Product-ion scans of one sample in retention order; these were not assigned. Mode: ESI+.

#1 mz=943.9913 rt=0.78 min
# Peak m/z	int
943.993	100
365.131	6
297.878	6
314.315	6
438.782	6
631.420	6
672.499	6
707.792	6
896.991	6
941.479	6

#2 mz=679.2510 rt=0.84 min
# Peak m/z	int
365.134	100
337.103	59
366.138	22
338.106	15
367.141	9
364.986	6
163.068	6
327.172	6
410.082	5
421.232	5

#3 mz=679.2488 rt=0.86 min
# Peak m/z	int
365.135	100
337.102	40
366.136	25
367.139	11
338.104	7
263.238	4
622.658	4
363.124	4
549.455	4
310.954	3

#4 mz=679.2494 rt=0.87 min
# Peak m/z	int
365.134	100
337.102	59
366.138	23
338.102	17
367.135	15
447.963	10
535.632	6
565.310	5
233.106	5
422.944	5

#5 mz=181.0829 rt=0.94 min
# Peak m/z	int
181.079	100
97.967	97
159.967	53
123.078	49
165.089	45
125.058	39
131.974	39
137.091	39
141.958	39
91.051	37

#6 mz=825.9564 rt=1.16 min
# Peak m/z	int
825.968	100
581.926	17
469.919	14
655.633	14
339.894	13
586.541	13
693.928	11
589.216	10
229.017	10
520.070	10

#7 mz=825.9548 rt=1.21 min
# Peak m/z	int
825.962	100
822.026	12
576.134	8
723.466	8
593.093	7
366.154	7
449.024	6
770.980	6
441.113	6
501.155	5

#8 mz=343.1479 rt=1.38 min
# Peak m/z	int
163.074	100
105.032	54
164.078	10
183.098	7
165.088	6
91.061	6
106.037	6
233.061	5
231.945	5
105.058	5

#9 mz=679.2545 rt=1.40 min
# Peak m/z	int
365.134	100
337.102	80
338.103	31
366.137	24
368.148	10
272.059	8
149.054	7
219.105	6
363.170	6
424.065	6

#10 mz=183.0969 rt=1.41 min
# Peak m/z	int
183.097	100
97.968	18
155.105	18
141.959	15
137.096	12
172.075	9
165.055	8
166.096	8
158.038	8
125.984	8

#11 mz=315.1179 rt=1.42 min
# Peak m/z	int
149.058	100
150.060	17
105.033	16
313.158	12
177.091	7
209.082	4
167.074	4
296.904	4
116.054	3
151.062	3

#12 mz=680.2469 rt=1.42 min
# Peak m/z	int
365.134	100
337.102	59
366.134	28
338.105	15
367.137	12
227.090	6
616.705	6
223.099	6
458.012	6
412.901	6

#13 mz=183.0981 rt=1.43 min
# Peak m/z	int
183.097	100
141.957	34
97.967	21
125.059	17
113.962	15
181.084	14
159.967	12
149.059	10
123.079	9
153.057	8

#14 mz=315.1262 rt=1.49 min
# Peak m/z	int
149.058	100
105.032	22
150.059	18
177.089	9
313.160	8
106.034	4
209.116	4
212.922	4
143.107	4
233.905	4

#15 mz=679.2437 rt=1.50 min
# Peak m/z	int
365.135	100
337.102	45
366.138	30
338.108	15
312.854	5
197.022	5
281.085	5
478.041	5
367.145	4
160.988	4

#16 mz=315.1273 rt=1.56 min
# Peak m/z	int
149.058	100
105.033	35
150.060	12
313.164	8
225.063	7
151.061	6
238.022	6
285.028	6
106.034	5
192.078	5

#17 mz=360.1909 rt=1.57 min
# Peak m/z	int
163.074	100
105.032	47
164.074	19
106.037	9
313.202	5
339.231	5
235.023	5
341.241	5
125.022	4
165.078	4

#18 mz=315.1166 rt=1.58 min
# Peak m/z	int
149.059	100
105.032	29
313.166	20
150.062	14
106.037	6
151.142	5
299.073	5
151.110	5
152.065	5
177.086	5

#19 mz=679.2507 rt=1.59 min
# Peak m/z	int
365.133	100
337.101	93
366.136	46
338.105	9
156.072	7
532.594	7
380.062	6
519.032	6
101.989	6
294.064	6

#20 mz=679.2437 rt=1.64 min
# Peak m/z	int
365.134	100
337.104	60
366.140	35
338.106	25
367.141	18
339.108	8
600.081	8
105.036	8
333.139	7
654.168	7

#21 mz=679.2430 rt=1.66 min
# Peak m/z	int
365.133	100
337.104	65
366.140	26
338.105	20
367.141	8
339.108	8
607.056	5
618.226	5
373.087	5
659.523	5

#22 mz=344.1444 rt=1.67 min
# Peak m/z	int
163.074	100
105.033	40
164.076	26
329.171	7
264.889	4
264.029	4
327.064	4
237.109	4
305.085	4
326.011	4

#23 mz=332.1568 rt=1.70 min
# Peak m/z	int
149.058	100
105.033	29
150.063	16
131.071	7
303.289	7
106.036	6
130.060	6
179.003	5
251.114	5
317.191	5

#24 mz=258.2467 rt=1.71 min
# Peak m/z	int
239.127	100
239.157	68
185.030	64
111.082	59
179.069	59
115.081	57
173.160	57
242.138	57
258.249	57
139.111	52

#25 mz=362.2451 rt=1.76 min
# Peak m/z	int
163.074	100
105.034	22
343.151	15
362.241	11
164.076	7
344.156	5
339.223	5
339.392	5
205.048	5
265.018	4

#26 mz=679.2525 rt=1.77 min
# Peak m/z	int
365.135	100
337.105	49
366.139	27
338.108	11
342.332	6
487.499	6
255.890	6
323.228	6
443.053	6
478.946	6

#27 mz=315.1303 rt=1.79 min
# Peak m/z	int
149.058	100
105.032	18
150.063	14
177.090	8
272.000	4
229.075	3
313.209	3
106.032	3
313.158	3
183.101	3

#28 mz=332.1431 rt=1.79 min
# Peak m/z	int
149.060	100
105.033	30
150.059	15
106.032	10
180.020	7
148.906	7
148.816	6
121.050	6
221.117	6
150.985	5

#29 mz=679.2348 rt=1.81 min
# Peak m/z	int
365.133	100
337.102	70
366.138	27
338.107	12
651.567	7
282.076	6
571.538	5
363.909	5
366.055	5
517.186	5

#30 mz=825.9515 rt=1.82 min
# Peak m/z	int
822.034	100
479.089	89
601.158	89
577.132	85
282.015	78
597.945	78
734.454	78
467.008	74
537.299	74
732.047	74

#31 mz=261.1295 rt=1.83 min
# Peak m/z	int
261.129	100
259.122	11
130.044	7
232.097	7
227.132	7
236.057	7
195.941	6
243.126	6
125.097	6
137.091	6

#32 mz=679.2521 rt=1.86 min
# Peak m/z	int
365.133	100
337.103	73
366.136	30
338.108	13
367.142	11
337.059	7
321.112	6
457.064	6
223.051	6
419.040	6

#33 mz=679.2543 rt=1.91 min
# Peak m/z	int
365.134	100
337.104	50
366.139	21
338.104	19
164.083	6
216.093	6
496.148	6
586.161	5
139.036	5
338.210	5

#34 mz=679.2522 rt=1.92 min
# Peak m/z	int
365.134	100
337.104	40
366.139	24
338.107	10
367.143	6
312.035	6
339.125	5
324.094	5
212.085	5
652.064	5

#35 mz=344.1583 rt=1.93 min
# Peak m/z	int
163.074	100
105.033	74
164.079	31
185.081	9
139.036	8
167.071	7
315.179	7
124.048	7
178.076	7
133.086	7

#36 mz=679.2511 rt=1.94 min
# Peak m/z	int
365.134	100
337.102	54
366.138	26
338.103	15
179.045	6
216.912	5
336.877	5
387.106	5
389.104	5
151.010	4

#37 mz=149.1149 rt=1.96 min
# Peak m/z	int
105.033	100
107.044	36
130.005	27
136.073	26
123.049	23
131.930	22
111.932	20
113.963	18
114.069	16
115.007	16

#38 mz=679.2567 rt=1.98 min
# Peak m/z	int
365.133	100
337.104	47
366.134	30
338.102	11
367.139	8
197.011	5
215.022	5
338.722	4
637.555	4
98.972	4

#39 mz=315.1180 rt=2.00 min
# Peak m/z	int
149.059	100
105.033	30
150.062	14
209.078	10
197.077	10
282.102	7
255.016	6
289.060	6
153.069	6
183.104	6

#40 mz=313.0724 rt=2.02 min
# Peak m/z	int
149.058	100
105.033	48
177.086	13
294.095	10
297.120	10
150.064	9
277.046	8
189.128	8
167.135	7
289.057	7

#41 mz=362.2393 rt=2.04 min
# Peak m/z	int
163.074	100
105.032	32
362.238	25
164.075	19
138.063	8
161.067	7
285.062	7
313.107	6
166.022	6
168.070	6

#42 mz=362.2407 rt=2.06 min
# Peak m/z	int
163.074	100
105.033	40
362.240	35
181.048	19
164.081	18
285.132	8
153.057	8
343.099	8
325.087	8
326.115	7

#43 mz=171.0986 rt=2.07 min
# Peak m/z	int
171.098	100
141.052	14
169.049	10
151.074	7
155.106	6
126.029	6
125.057	5
109.065	4
97.065	4
110.039	4

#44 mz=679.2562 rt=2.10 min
# Peak m/z	int
365.134	100
337.103	70
366.137	38
338.104	18
339.102	11
437.085	9
299.149	8
483.176	7
412.118	7
370.163	7

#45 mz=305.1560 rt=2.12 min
# Peak m/z	int
305.155	100
137.059	45
138.062	8
122.033	7
153.060	6
152.063	5
303.087	5
161.059	4
194.206	4
271.100	4

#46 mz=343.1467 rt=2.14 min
# Peak m/z	int
163.074	100
105.032	47
164.076	26
185.078	13
123.044	8
251.092	8
224.098	7
271.161	7
177.058	7
193.002	7

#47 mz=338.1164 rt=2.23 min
# Peak m/z	int
114.090	100
322.254	90
205.102	67
149.045	64
223.040	64
273.191	64
232.057	62
249.086	62
331.078	62
169.078	59

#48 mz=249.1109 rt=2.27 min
# Peak m/z	int
249.112	100
231.100	28
115.053	25
217.082	22
133.971	17
143.107	17
231.076	17
187.077	17
164.086	16
229.070	16

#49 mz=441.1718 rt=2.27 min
# Peak m/z	int
441.172	100
439.164	9
346.135	7
314.114	6
153.059	6
213.035	6
156.008	6
177.164	6
180.002	6
241.139	6

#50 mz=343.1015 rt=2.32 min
# Peak m/z	int
163.074	100
105.033	32
341.259	21
164.078	15
181.047	13
340.254	13
341.188	8
210.164	8
235.052	8
323.250	8

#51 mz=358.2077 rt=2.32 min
# Peak m/z	int
163.074	100
105.033	39
341.258	17
340.255	15
106.037	13
313.090	11
321.101	9
265.148	8
161.074	8
103.036	7

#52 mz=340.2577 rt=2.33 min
# Peak m/z	int
163.075	100
340.257	54
105.034	51
322.245	39
338.108	32
333.129	12
227.169	11
212.105	10
182.051	8
187.066	8

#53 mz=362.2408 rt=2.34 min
# Peak m/z	int
163.075	100
362.240	71
105.031	50
164.078	18
165.078	11
303.110	8
210.037	7
153.052	6
199.071	6
207.103	6

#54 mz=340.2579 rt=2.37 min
# Peak m/z	int
340.258	100
163.074	81
322.247	50
338.106	42
105.032	37
323.244	15
338.197	14
114.089	11
181.047	10
220.086	8

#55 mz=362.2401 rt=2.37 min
# Peak m/z	int
362.240	100
163.074	57
105.032	16
164.079	9
106.035	5
283.088	4
271.112	4
281.070	4
151.034	4
181.049	4

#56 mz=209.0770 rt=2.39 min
# Peak m/z	int
209.078	100
149.096	28
149.056	28
105.032	20
207.103	14
207.136	14
197.009	12
147.112	11
133.101	11
106.042	9

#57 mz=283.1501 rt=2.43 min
# Peak m/z	int
283.151	100
281.134	23
265.140	15
263.125	10
218.080	7
253.090	7
167.105	7
154.101	6
193.132	6
225.162	6

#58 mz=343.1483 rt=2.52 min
# Peak m/z	int
163.073	100
105.033	66
164.080	20
181.047	12
250.074	9
341.266	9
114.090	8
163.028	6
103.038	6
202.078	6

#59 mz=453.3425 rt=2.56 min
# Peak m/z	int
453.341	100
114.090	20
435.333	10
451.209	7
251.126	6
226.195	6
227.089	5
209.168	5
322.242	4
113.106	4

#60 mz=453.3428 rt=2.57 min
# Peak m/z	int
453.341	100
113.107	16
209.165	13
435.331	12
451.214	11
114.091	10
96.080	6
227.087	6
227.175	6
341.255	5

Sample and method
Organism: Homo sapiens
Instrument: maXis
Material: skin swab
Study: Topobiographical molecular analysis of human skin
